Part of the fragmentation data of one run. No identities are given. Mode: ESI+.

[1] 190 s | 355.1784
Very strong: m/z 251.150
Strong: m/z 352.160, 234.124, 223.156, 166.062, 110.075
Medium: m/z 353.159, 350.218, 334.148, 252.151, 245.112, 237.133, 235.125, 227.105, 209.140, 178.134, 164.120, 130.051
Weak: m/z 351.223, 334.095, 332.212, 295.131, 290.159, 253.129, 247.121, 224.160, 219.129, 175.120, 156.081, 148.063, 138.069, 136.078, 129.107, 120.080, 111.076, 102.060

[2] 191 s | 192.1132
Very strong: m/z 110.074
Strong: m/z 175.123
Medium: m/z 158.093, 156.077, 135.047, 130.100, 123.060, 116.072, 111.076
Weak: m/z 176.125, 169.036, 167.092, 157.076, 155.091, 147.101, 141.066, 138.066, 138.046, 136.083, 135.019, 127.094, 113.063, 112.093, 95.068

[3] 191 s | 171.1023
Very strong: m/z 169.078
Strong: m/z 110.073
Weak: m/z 169.019, 168.072, 167.092, 150.066, 129.105, 123.056, 122.077, 115.061, 109.083

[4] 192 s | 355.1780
Very strong: m/z 251.149
Strong: m/z 352.160, 234.123, 223.156, 166.062, 110.074
Medium: m/z 353.165, 350.216, 335.153, 334.149, 253.127, 252.154, 245.114, 237.135, 227.102, 209.140, 178.135, 138.069
Weak: m/z 351.223, 290.161, 288.147, 235.116, 233.131, 224.157, 221.139, 219.126, 210.148, 196.062, 190.136, 167.067, 164.118, 156.077, 148.060, 136.077, 130.053, 120.082

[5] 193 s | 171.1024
Very strong: m/z 169.077
Strong: m/z 110.074
Weak: m/z 168.072, 167.092, 150.068, 150.021, 147.109, 136.053, 130.089, 129.107, 122.076, 115.057, 111.078, 103.018

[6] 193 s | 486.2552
Very strong: m/z 245.113
Strong: m/z 302.132, 229.155, 155.084, 129.104
Medium: m/z 443.213, 442.268, 401.170, 345.145, 344.144, 327.237, 326.142, 309.231, 285.192, 284.126, 268.163, 263.135, 256.164, 246.117, 244.161, 238.149, 230.155, 228.170, 227.104, 215.141, 215.101, 214.120, 211.145, 201.126, 187.107, 183.150, 183.114, 157.102, 148.064, 141.102, 127.088

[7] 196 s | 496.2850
Very strong: m/z 269.161, 195.089, 167.094, 110.074
Strong: m/z 496.285, 337.196, 326.177, 178.063, 143.120
Medium: m/z 425.250, 383.205, 366.197, 365.195, 338.200, 327.182, 294.153, 292.146, 291.143, 270.165, 263.151, 251.148, 229.153, 228.133, 223.157, 213.099, 196.090, 171.114, 166.061, 164.086, 156.079, 136.088, 122.076, 120.083, 111.077
Weak: m/z 168.096, 129.102

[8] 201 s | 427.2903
Very strong: m/z 215.140
Medium: m/z 229.156, 216.142, 185.166, 110.074
Weak: m/z 312.162, 279.211, 279.136, 235.102, 226.124, 223.158, 213.160, 213.127, 213.090, 212.131, 211.146, 209.140, 209.101, 201.123, 197.078, 195.090, 185.074, 183.147, 173.130, 169.136, 169.097, 147.117, 144.083, 136.080, 130.087, 129.106, 120.081

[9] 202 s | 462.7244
Very strong: m/z 195.088
Strong: m/z 274.140, 256.129, 178.064, 167.094
Medium: m/z 423.197, 344.148, 308.170, 275.145, 264.147, 263.140, 257.129, 251.150, 229.155, 215.139, 209.104, 201.125, 196.091, 177.088, 173.131, 166.066, 159.077, 155.083, 127.087, 122.071, 120.070, 110.074
Weak: m/z 444.142, 388.161, 343.097, 309.172, 290.160, 245.113, 244.163, 178.132, 129.103

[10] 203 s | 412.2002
Very strong: m/z 195.089, 173.093
Strong: m/z 229.156, 178.061, 167.094
Medium: m/z 308.170, 263.149, 251.151, 230.159, 223.158, 196.092, 174.099, 166.059, 150.071, 122.072, 110.075
Weak: m/z 394.180, 344.145, 309.177, 290.161, 280.180, 280.136, 272.176, 235.157, 221.099, 201.120, 179.062, 178.136, 175.090, 168.098, 157.137, 156.077, 147.119, 143.120, 129.101, 120.080

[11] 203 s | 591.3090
Very strong: m/z 591.309
Strong: m/z 466.294
Medium: m/z 467.298
Weak: m/z 574.302, 573.299, 468.302, 449.280, 448.284, 234.151, 233.141, 229.154, 215.143, 187.110, 168.104, 120.083, 110.076

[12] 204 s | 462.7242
Very strong: m/z 195.088
Strong: m/z 274.140, 256.129, 178.061, 167.095, 110.074
Medium: m/z 423.196, 344.150, 308.174, 263.138, 257.133, 251.152, 244.163, 229.154, 223.153, 215.140, 201.124, 196.088, 173.129, 159.079, 156.083, 155.083, 129.102, 120.071
Weak: m/z 388.167, 309.168, 290.158, 264.138, 235.158, 212.103, 187.107, 178.135, 175.121, 173.096, 147.117, 122.070

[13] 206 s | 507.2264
Very strong: m/z 213.125
Medium: m/z 328.162, 267.116, 263.143, 229.158, 215.142, 215.129, 214.129, 203.120, 187.111, 158.092, 136.075, 120.083, 116.073, 110.076
Weak: m/z 268.120, 251.146, 245.132, 245.098, 231.117, 227.101, 226.157, 212.132, 207.114, 204.123, 204.081, 203.076, 201.123, 197.131, 186.091, 184.077, 175.122, 175.093, 156.081, 130.079, 129.102

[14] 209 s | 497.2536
Very strong: m/z 173.094
Strong: m/z 229.154, 110.073
Medium: m/z 481.212, 479.310, 478.281, 366.192, 365.193, 351.231, 337.200, 308.176, 294.152, 263.145, 260.101, 251.154, 251.049, 244.156, 229.102, 226.157, 223.158, 215.139, 213.125, 201.123, 195.090, 187.108, 185.098, 178.065, 174.098, 171.110, 167.097, 157.102, 143.119, 136.079, 130.090, 129.105, 120.084

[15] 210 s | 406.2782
Very strong: m/z 277.216
Strong: m/z 259.204, 187.150, 149.136, 147.119, 135.118, 133.103, 121.105, 120.083, 109.104
Medium: m/z 295.228, 278.217, 249.221, 249.125, 241.197, 231.115, 203.131, 185.133, 185.116, 175.153, 175.118, 173.129, 169.125, 161.135, 159.118, 145.103, 139.111, 136.078, 131.086, 129.105, 123.119, 119.089, 110.073, 107.089, 105.073, 95.089

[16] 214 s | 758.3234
Very strong: m/z 229.156
Strong: m/z 213.087
Medium: m/z 758.320, 531.171, 530.172, 513.148, 502.176, 445.091, 429.178, 417.090, 389.085, 372.066, 348.066, 330.143, 316.096, 282.109, 230.157, 217.100, 215.140
Weak: m/z 741.305, 627.224, 544.238, 542.218, 514.141, 503.181, 485.158, 446.091, 430.183, 418.093, 364.133, 332.166, 296.064, 230.117, 214.092, 187.109, 185.092

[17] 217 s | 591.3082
Very strong: m/z 591.309
Medium: m/z 467.297, 466.294
Weak: m/z 574.294, 573.302, 528.315, 527.311, 468.299, 448.282, 263.137, 234.150, 233.141, 229.154, 215.140, 187.108, 168.106, 136.077, 120.081

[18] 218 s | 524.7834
Very strong: m/z 263.138, 199.145, 187.108, 171.152, 136.077
Strong: m/z 404.220, 229.155, 215.140
Medium: m/z 390.211, 344.683, 344.186, 338.180, 303.181, 286.152, 284.140, 269.129, 264.139, 261.129, 256.143, 242.122, 235.141, 233.125, 230.121, 225.100, 201.125, 200.148, 199.181, 197.130, 188.113, 175.121, 172.152, 171.122, 159.092, 129.107, 120.084, 110.073

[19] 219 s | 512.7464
Very strong: m/z 227.174, 215.139, 173.094
Strong: m/z 351.225, 229.154, 199.182, 183.150
Medium: m/z 494.262, 476.242, 460.268, 458.226, 369.240, 352.237, 340.260, 335.239, 333.218, 326.208, 319.240, 275.124, 263.143, 230.159, 229.103, 228.175, 211.144, 209.135, 208.065, 201.122, 187.106, 174.094, 163.112, 159.123, 147.113, 136.077, 126.023, 120.084, 110.074

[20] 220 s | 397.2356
Very strong: m/z 229.154
Strong: m/z 352.159, 253.093, 237.133, 129.104, 110.075
Medium: m/z 357.250, 315.131, 314.130, 296.124, 266.162, 254.096, 242.186, 235.122, 230.156, 220.111, 213.088, 211.121, 209.138, 207.112, 201.124, 199.109, 199.077, 187.147, 184.077, 183.149, 181.098, 171.118, 166.063, 156.078, 147.121, 143.121, 138.069, 137.048, 130.109, 120.082

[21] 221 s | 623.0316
Very strong: m/z 623.029, 540.007
Strong: m/z 558.016, 477.988, 475.995
Medium: m/z 541.011, 457.987, 455.988, 415.966, 413.976, 393.970, 353.954, 351.960, 331.947, 290.923, 289.941, 215.142, 125.994
Weak: m/z 559.016, 478.989, 395.962, 352.934, 333.949, 329.952, 291.941, 229.152, 129.106, 128.073

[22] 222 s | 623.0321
Very strong: m/z 623.032, 540.006
Strong: m/z 558.017, 477.989
Medium: m/z 541.010, 475.992, 457.981, 455.987, 415.968, 413.980, 393.969, 351.960, 333.949, 331.953, 289.940, 215.138
Weak: m/z 559.020, 478.980, 395.966, 391.970, 373.961, 353.956, 349.959, 329.955, 290.927, 287.945, 269.935, 267.938, 229.156, 125.993

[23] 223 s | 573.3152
Very strong: m/z 573.316
Medium: m/z 556.309, 555.303
Weak: m/z 557.313, 554.345, 528.344, 527.342, 509.300, 498.281, 424.266, 368.216, 302.143, 294.195, 293.185, 275.179, 266.186, 266.142, 263.143, 229.153, 227.147, 226.109, 215.142, 212.092, 209.137, 200.094, 197.135, 187.109, 183.117, 182.082, 173.096, 171.114, 158.078, 154.086, 129.107, 120.082, 110.072

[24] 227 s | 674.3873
Very strong: m/z 200.104
Strong: m/z 347.169, 229.155
Medium: m/z 446.240, 348.174, 230.158, 219.149, 201.105, 183.077
Weak: m/z 447.242, 429.215, 418.239, 330.146, 302.150, 172.109, 120.083

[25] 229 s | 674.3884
Very strong: m/z 200.104
Strong: m/z 347.170, 229.155
Medium: m/z 348.174, 219.151, 201.108, 187.104, 183.079, 120.084
Weak: m/z 674.388, 672.387, 671.293, 460.212, 446.238, 429.209, 418.233, 403.179, 335.240, 330.153, 319.178, 316.142, 302.150, 285.115, 231.098, 230.161, 230.129, 217.119, 215.140, 209.134, 197.130, 183.116, 172.108, 169.134, 155.080, 147.116, 147.083

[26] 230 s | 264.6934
Very strong: m/z 226.159, 221.199, 221.143, 209.136, 204.177, 197.132, 196.125, 195.118, 183.119, 173.130, 170.104, 157.100, 155.086, 148.115, 133.097, 119.090
Strong: m/z 244.209, 238.157, 223.150, 220.197, 215.150, 210.138, 184.080, 181.099, 179.090, 177.142, 172.123, 169.107, 150.132, 149.099, 145.104, 121.103, 110.076, 107.089

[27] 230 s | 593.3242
Very strong: m/z 593.323
Medium: m/z 591.319, 576.317, 575.304, 469.314, 468.309, 450.299, 229.156
Weak: m/z 591.240, 577.288, 556.365, 554.178, 534.211, 533.230, 520.194, 514.336, 476.251, 450.258, 422.297, 348.117, 342.149, 337.259, 333.223, 302.152, 263.127, 245.111, 236.163, 215.139, 201.123, 195.117, 173.099, 171.119, 156.079, 136.078, 126.023, 120.083

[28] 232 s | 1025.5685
Very strong: m/z 827.433
Strong: m/z 1025.572, 828.438, 781.463, 583.326
Medium: m/z 829.438, 827.316, 782.468, 682.395, 653.398, 584.327, 555.333, 462.269, 456.270, 455.265, 373.168, 355.164, 342.183, 245.112, 199.147
Weak: m/z 830.442, 827.233, 810.429, 783.470, 683.397, 654.404, 541.326, 494.263, 486.273, 478.263, 478.229, 472.299, 358.209, 343.182, 302.147, 209.094

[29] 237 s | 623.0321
Very strong: m/z 623.033, 540.006
Strong: m/z 558.017, 477.989
Medium: m/z 541.010, 478.990, 475.992, 457.987, 455.987, 415.970, 413.976, 393.970, 351.960, 331.954, 289.941
Weak: m/z 559.022, 416.963, 395.967, 391.977, 373.964, 353.954, 349.965, 333.952, 329.957, 291.938, 290.928, 287.952, 125.995

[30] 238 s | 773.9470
Very strong: m/z 462.265
Strong: m/z 498.286, 480.276, 463.269
Medium: m/z 516.297, 499.290, 481.279, 464.267, 337.251
Weak: m/z 517.301, 500.289, 482.278, 338.254, 319.243

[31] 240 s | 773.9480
Very strong: m/z 462.266
Strong: m/z 498.287, 480.276, 463.269
Medium: m/z 516.298, 499.290, 481.279, 464.266, 337.251
Weak: m/z 517.301, 500.290, 482.277, 338.255, 319.242

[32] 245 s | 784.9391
Very strong: m/z 538.280, 462.266
Strong: m/z 539.285, 480.277, 463.271
Medium: m/z 540.281, 521.273, 520.272, 517.302, 516.301, 502.260, 499.292, 498.290, 482.276, 481.278, 464.262, 413.263, 337.252
Weak: m/z 541.264, 503.256, 500.285, 484.245, 395.254, 338.253, 319.245, 227.141

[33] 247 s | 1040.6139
Very strong: m/z 1031.594, 516.298, 498.286, 480.276, 462.264
Strong: m/z 1032.597, 538.280, 499.287, 481.281
Medium: m/z 1034.593, 1033.599, 1013.577, 539.282, 533.323, 518.295, 517.303, 500.290, 482.274, 464.266, 463.269
Weak: m/z 1035.608, 1035.550, 1014.592, 540.284, 534.326, 520.276, 519.305, 501.295, 499.196, 484.279, 483.275, 465.273, 463.191, 462.137, 338.256, 337.248

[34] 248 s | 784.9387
Very strong: m/z 538.280, 462.266
Strong: m/z 539.283, 498.286, 480.275, 463.269
Medium: m/z 540.287, 521.275, 520.270, 516.300, 502.252, 499.289, 481.282, 464.264, 413.267, 338.255, 337.250
Weak: m/z 541.290, 517.303, 503.265, 500.293, 484.253, 482.276, 395.251, 319.231, 227.144, 184.071

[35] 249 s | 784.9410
Very strong: m/z 538.279, 462.266
Strong: m/z 539.284, 498.288, 480.275, 463.271
Medium: m/z 540.284, 521.274, 520.271, 516.298, 502.255, 499.288, 482.282, 481.281, 464.262, 338.255, 337.251
Weak: m/z 521.233, 517.294, 500.292, 484.250, 465.267, 413.258, 395.244, 319.246, 227.146, 184.076, 126.024

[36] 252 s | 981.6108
Very strong: m/z 462.266, 412.283
Strong: m/z 480.276, 463.267, 430.293, 413.287, 337.252
Medium: m/z 516.297, 499.287, 498.287, 481.281, 466.312, 464.268, 448.304, 431.298, 338.256, 319.243
Weak: m/z 500.283, 482.282, 467.319, 465.271, 449.309, 414.292, 126.024

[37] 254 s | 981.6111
Very strong: m/z 462.267
Strong: m/z 480.275, 463.269, 412.283, 337.253
Medium: m/z 516.295, 499.292, 498.288, 481.284, 466.312, 464.271, 448.305, 431.299, 430.291, 413.288, 338.255
Weak: m/z 500.293, 482.280, 467.316, 465.258, 446.286, 428.273, 410.267, 335.231, 319.240, 227.146

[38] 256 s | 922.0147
Very strong: m/z 922.015
Strong: m/z 446.287, 428.276
Medium: m/z 481.275, 480.277, 464.299, 463.273, 462.269, 447.291, 444.269, 410.266, 353.250, 337.245, 335.234
Weak: m/z 790.003, 677.977, 558.373, 539.286, 538.244, 520.265, 499.305, 498.292, 464.231, 442.245, 429.265, 428.178, 424.249, 411.254, 354.247, 335.185, 319.238, 280.142, 253.155, 227.143, 225.167, 209.129

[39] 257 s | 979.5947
Very strong: m/z 462.265
Strong: m/z 480.276, 464.295, 463.271, 446.288
Medium: m/z 516.296, 499.291, 498.286, 481.278, 465.301, 447.296, 428.278, 410.267, 353.249, 338.253, 337.251, 335.235
Weak: m/z 517.301, 500.290, 486.279, 482.277, 466.305, 448.298, 430.293, 429.284, 412.283, 411.273, 319.241, 227.145

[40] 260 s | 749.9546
Very strong: m/z 464.281
Strong: m/z 465.284
Medium: m/z 482.291, 466.284, 339.266
Weak: m/z 483.295, 480.279, 462.266, 208.065, 201.165, 161.134, 126.025

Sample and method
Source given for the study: animalia
MS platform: maXis
Preparation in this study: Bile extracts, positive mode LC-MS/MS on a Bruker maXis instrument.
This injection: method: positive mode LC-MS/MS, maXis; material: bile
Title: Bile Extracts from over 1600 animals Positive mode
